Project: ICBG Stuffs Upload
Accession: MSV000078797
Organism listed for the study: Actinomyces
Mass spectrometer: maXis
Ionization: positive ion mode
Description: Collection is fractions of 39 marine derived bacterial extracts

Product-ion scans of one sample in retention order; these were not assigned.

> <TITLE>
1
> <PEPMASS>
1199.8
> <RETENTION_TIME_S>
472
- '62.1': 18.1
- '107.0': 19.6
- '159.0': 21.5
- '226.9': 100.0
- '294.9': 23.4
- '362.9': 48.3
- '430.9': 22.6
- '498.9': 17.7
- '588.8': 18.1
- '613.2': 23.8
- '659.3': 34.4
- '660.3': 22.3
- '1199.8': 50.6
- '1199.8': 20.0

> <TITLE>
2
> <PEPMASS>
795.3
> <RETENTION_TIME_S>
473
- '175.0': 8.2
- '226.9': 11.4
- '229.0': 8.4
- '230.9': 8.5
- '252.9': 8.5
- '659.3': 100.0
- '659.5': 9.0
- '660.3': 57.9
- '660.4': 7.2
- '661.3': 15.0
- '727.3': 7.0
- '728.3': 8.8
- '795.5': 7.5
- '795.6': 10.6

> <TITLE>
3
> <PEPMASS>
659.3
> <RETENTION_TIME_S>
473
- '79.5': 1.8
- '162.9': 2.0
- '193.2': 2.3
- '338.0': 2.1
- '340.2': 1.8
- '363.3': 1.8
- '391.2': 3.6
- '392.2': 2.6
- '441.3': 1.8
- '500.9': 1.8
- '545.4': 2.3
- '627.4': 1.9
- '659.2': 2.0
- '659.3': 100.0

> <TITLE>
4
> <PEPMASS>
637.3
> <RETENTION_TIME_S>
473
- '147.1': 20.8
- '227.0': 10.1
- '239.0': 19.1
- '337.0': 100.0
- '338.0': 18.9
- '393.1': 58.6
- '394.1': 11.8
- '469.1': 21.6
- '525.2': 38.3
- '526.2': 19.2
- '581.2': 85.4
- '582.2': 42.9
- '583.3': 14.8
- '637.3': 14.4

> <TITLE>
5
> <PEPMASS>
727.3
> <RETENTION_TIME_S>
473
- '347.1': 5.1
- '366.3': 5.9
- '396.2': 6.0
- '454.2': 4.8
- '541.3': 5.0
- '560.7': 4.8
- '659.3': 100.0
- '660.3': 30.7
- '660.9': 4.8
- '661.3': 10.7
- '667.5': 4.9
- '677.3': 6.8
- '685.4': 4.9
- '725.5': 5.8

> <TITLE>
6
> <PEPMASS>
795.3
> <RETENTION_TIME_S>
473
- '135.0': 15.5
- '252.9': 9.2
- '259.0': 8.8
- '387.0': 9.8
- '391.2': 10.6
- '431.3': 9.8
- '633.5': 9.4
- '659.3': 100.0
- '660.3': 30.7
- '661.3': 29.2
- '727.3': 14.5
- '728.8': 9.0
- '733.1': 9.6
- '795.6': 18.0

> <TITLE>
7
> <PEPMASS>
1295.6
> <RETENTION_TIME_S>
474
- '227.0': 8.4
- '424.3': 8.0
- '581.2': 5.7
- '596.3': 5.7
- '659.3': 100.0
- '660.3': 37.6
- '661.3': 12.2
- '665.5': 7.4
- '677.8': 6.2
- '678.3': 7.2
- '754.7': 7.5
- '785.8': 9.2
- '817.2': 7.1
- '935.4': 6.0

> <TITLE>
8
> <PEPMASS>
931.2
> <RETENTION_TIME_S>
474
- '129.6': 34.0
- '159.0': 100.0
- '181.1': 38.9
- '227.0': 75.9
- '325.2': 29.0
- '457.8': 29.6
- '639.5': 31.5
- '659.3': 98.1
- '660.3': 27.8
- '660.3': 44.4
- '727.3': 42.6
- '727.3': 35.8
- '728.3': 35.2
- '927.7': 30.2

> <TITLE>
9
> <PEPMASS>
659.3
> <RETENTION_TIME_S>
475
- '97.5': 11.7
- '122.0': 11.7
- '139.1': 10.6
- '184.9': 10.6
- '320.9': 11.7
- '391.2': 14.8
- '437.3': 10.1
- '474.3': 12.1
- '641.5': 11.7
- '647.4': 13.9
- '657.4': 16.1
- '657.5': 12.6
- '659.3': 100.0
- '659.4': 10.8

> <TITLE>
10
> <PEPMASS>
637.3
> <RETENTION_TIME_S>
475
- '147.1': 84.5
- '151.0': 47.7
- '159.0': 87.5
- '227.0': 67.9
- '227.0': 42.0
- '229.0': 34.7
- '243.1': 36.8
- '337.0': 100.0
- '393.1': 61.7
- '437.3': 33.2
- '513.7': 32.6
- '525.2': 71.0
- '581.2': 92.7
- '637.5': 32.1

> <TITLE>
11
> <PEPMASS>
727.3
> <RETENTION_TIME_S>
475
- '139.7': 31.5
- '175.1': 41.8
- '201.0': 39.4
- '201.4': 33.9
- '316.8': 34.5
- '411.3': 31.5
- '413.8': 35.2
- '657.7': 34.5
- '659.3': 100.0
- '659.4': 55.2
- '660.3': 41.2
- '661.3': 56.3
- '686.4': 38.8
- '723.7': 33.9

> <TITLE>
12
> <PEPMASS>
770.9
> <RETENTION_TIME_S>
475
- '50.2': 11.8
- '55.5': 11.8
- '159.0': 29.6
- '162.1': 10.4
- '213.2': 13.2
- '223.1': 11.3
- '227.0': 100.0
- '235.1': 11.1
- '294.9': 13.9
- '362.9': 16.5
- '471.3': 11.1
- '544.8': 12.2
- '700.4': 10.6
- '768.8': 10.8

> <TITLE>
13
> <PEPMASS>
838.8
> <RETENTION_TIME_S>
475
- '159.0': 34.5
- '181.1': 12.8
- '218.9': 14.5
- '226.9': 100.0
- '244.9': 14.5
- '281.1': 14.2
- '294.9': 22.8
- '339.3': 15.1
- '362.9': 38.2
- '371.2': 15.1
- '454.3': 14.8
- '545.3': 15.4
- '657.4': 15.7
- '783.9': 13.7

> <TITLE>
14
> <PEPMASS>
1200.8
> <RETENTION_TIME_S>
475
- '159.0': 42.4
- '181.1': 42.4
- '203.1': 39.1
- '220.2': 43.5
- '226.9': 92.4
- '440.1': 39.1
- '467.3': 46.8
- '638.8': 39.1
- '764.7': 41.3
- '842.7': 40.2
- '871.3': 56.5
- '1150.2': 48.9
- '1200.8': 100.0
- '1201.0': 42.4

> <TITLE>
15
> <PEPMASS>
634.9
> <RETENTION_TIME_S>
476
- '102.7': 22.8
- '102.9': 23.9
- '133.0': 27.4
- '147.0': 22.8
- '152.3': 26.9
- '157.0': 25.9
- '159.0': 100.0
- '180.0': 25.4
- '226.9': 92.4
- '280.9': 25.9
- '333.1': 22.8
- '372.2': 28.4
- '616.4': 25.4
- '626.4': 30.0

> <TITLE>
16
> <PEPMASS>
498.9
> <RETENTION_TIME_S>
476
- '91.2': 27.0
- '93.9': 24.0
- '112.8': 24.5
- '151.7': 22.5
- '159.0': 100.0
- '170.0': 26.5
- '191.2': 20.5
- '226.9': 97.0
- '229.0': 20.0
- '230.9': 22.5
- '300.9': 23.5
- '332.9': 20.5
- '429.3': 20.5
- '433.2': 21.0

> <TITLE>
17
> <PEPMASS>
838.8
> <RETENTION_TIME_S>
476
- '137.1': 15.6
- '159.0': 77.9
- '201.1': 15.3
- '227.0': 100.0
- '228.0': 16.2
- '234.2': 17.2
- '294.9': 30.2
- '360.3': 16.2
- '362.9': 38.0
- '367.1': 15.3
- '404.2': 15.9
- '513.3': 15.6
- '618.3': 17.9
- '750.5': 16.9

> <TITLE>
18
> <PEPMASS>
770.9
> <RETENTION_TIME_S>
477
- '53.1': 28.5
- '159.0': 42.1
- '220.9': 22.0
- '227.0': 100.0
- '227.0': 34.6
- '319.2': 25.7
- '362.9': 31.8
- '553.5': 23.8
- '576.7': 24.8
- '708.7': 22.4
- '767.5': 21.5
- '768.5': 21.5
- '768.7': 23.4
- '770.6': 31.8

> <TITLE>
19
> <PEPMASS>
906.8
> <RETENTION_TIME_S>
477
- '47.6': 34.5
- '56.9': 42.1
- '75.0': 36.5
- '189.1': 31.7
- '226.9': 100.0
- '235.1': 30.3
- '311.3': 36.5
- '362.9': 62.7
- '383.2': 33.1
- '430.9': 40.0
- '464.3': 37.2
- '562.3': 31.0
- '672.8': 31.0
- '835.6': 35.2

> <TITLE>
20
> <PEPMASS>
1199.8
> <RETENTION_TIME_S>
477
- '121.3': 25.6
- '138.3': 26.7
- '226.9': 26.1
- '276.5': 25.6
- '320.9': 22.2
- '362.9': 26.1
- '363.0': 27.3
- '657.1': 22.7
- '780.7': 24.4
- '885.5': 22.2
- '923.3': 25.6
- '923.7': 22.7
- '1113.6': 22.2
- '1199.8': 100.0

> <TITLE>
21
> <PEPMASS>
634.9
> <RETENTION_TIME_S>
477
- '49.9': 17.2
- '87.9': 16.6
- '105.3': 19.1
- '159.0': 34.4
- '223.1': 16.9
- '226.9': 100.0
- '286.9': 16.6
- '359.3': 18.2
- '367.9': 16.2
- '371.3': 16.2
- '600.4': 16.9
- '611.4': 24.2
- '615.4': 20.4
- '634.7': 17.8

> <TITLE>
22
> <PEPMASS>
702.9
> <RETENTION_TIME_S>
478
- '145.7': 17.5
- '159.0': 60.7
- '167.3': 17.5
- '220.9': 14.4
- '227.0': 100.0
- '227.0': 16.0
- '228.0': 18.7
- '297.0': 18.4
- '411.2': 15.0
- '660.3': 18.4
- '681.8': 14.7
- '689.4': 17.5
- '700.6': 15.3
- '701.2': 18.1

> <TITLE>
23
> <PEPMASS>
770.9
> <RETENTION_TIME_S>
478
- '159.0': 59.9
- '176.1': 20.7
- '181.1': 23.9
- '195.9': 27.0
- '205.1': 20.7
- '227.0': 100.0
- '294.9': 23.4
- '362.9': 30.6
- '364.9': 22.5
- '368.8': 20.7
- '430.9': 21.6
- '479.3': 23.0
- '701.4': 25.2
- '771.0': 23.4

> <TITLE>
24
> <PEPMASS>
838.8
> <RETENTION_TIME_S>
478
- '54.3': 18.1
- '131.8': 17.7
- '133.0': 17.0
- '155.0': 19.1
- '227.0': 100.0
- '228.0': 22.0
- '240.9': 17.3
- '278.2': 17.3
- '294.9': 30.3
- '362.9': 17.3
- '430.9': 40.1
- '433.3': 17.0
- '545.4': 18.8
- '555.8': 17.3

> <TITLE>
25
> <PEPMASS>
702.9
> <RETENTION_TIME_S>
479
- '91.0': 16.2
- '104.6': 19.0
- '159.0': 59.7
- '169.1': 14.5
- '227.0': 100.0
- '251.2': 15.5
- '267.1': 14.8
- '267.2': 19.3
- '359.3': 14.8
- '549.5': 19.3
- '567.4': 19.3
- '582.9': 17.2
- '635.6': 16.6
- '701.0': 16.6

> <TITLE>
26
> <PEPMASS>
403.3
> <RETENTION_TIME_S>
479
- '249.2': 34.4
- '272.4': 41.7
- '283.3': 26.0
- '301.1': 33.3
- '313.2': 51.0
- '333.2': 38.5
- '333.5': 30.2
- '337.3': 51.0
- '345.2': 39.6
- '386.2': 44.8
- '400.9': 15.6
- '401.3': 39.6
- '403.3': 39.6
- '403.3': 100.0

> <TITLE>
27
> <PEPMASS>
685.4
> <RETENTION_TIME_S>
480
- '166.3': 28.1
- '230.9': 33.5
- '299.1': 29.9
- '332.9': 33.5
- '419.3': 27.5
- '483.2': 27.0
- '536.3': 33.5
- '537.5': 28.1
- '638.8': 38.3
- '643.3': 100.0
- '644.3': 48.5
- '682.5': 30.5
- '683.4': 71.2
- '685.4': 84.4

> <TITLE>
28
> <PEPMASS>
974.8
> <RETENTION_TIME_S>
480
- '76.5': 25.8
- '79.8': 33.2
- '91.1': 25.8
- '159.0': 44.2
- '189.0': 24.2
- '227.0': 100.0
- '252.9': 26.8
- '362.9': 35.8
- '417.4': 23.2
- '430.9': 52.1
- '431.9': 26.8
- '637.3': 25.8
- '641.8': 30.5
- '643.3': 23.2

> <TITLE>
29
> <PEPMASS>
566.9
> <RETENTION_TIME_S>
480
- '107.0': 30.1
- '159.0': 100.0
- '163.0': 27.2
- '177.1': 27.2
- '227.0': 68.8
- '228.0': 30.6
- '235.1': 26.0
- '253.9': 25.4
- '280.1': 32.4
- '322.9': 31.8
- '371.2': 27.2
- '524.3': 31.8
- '527.5': 26.6
- '544.4': 34.1

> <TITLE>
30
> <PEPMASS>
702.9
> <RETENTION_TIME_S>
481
- '48.7': 18.2
- '159.0': 100.0
- '159.0': 19.4
- '227.0': 80.6
- '284.2': 20.5
- '294.9': 17.1
- '302.8': 17.5
- '314.9': 17.9
- '362.9': 29.3
- '605.9': 17.5
- '669.4': 21.3
- '699.6': 16.7
- '700.5': 17.9
- '700.6': 18.2
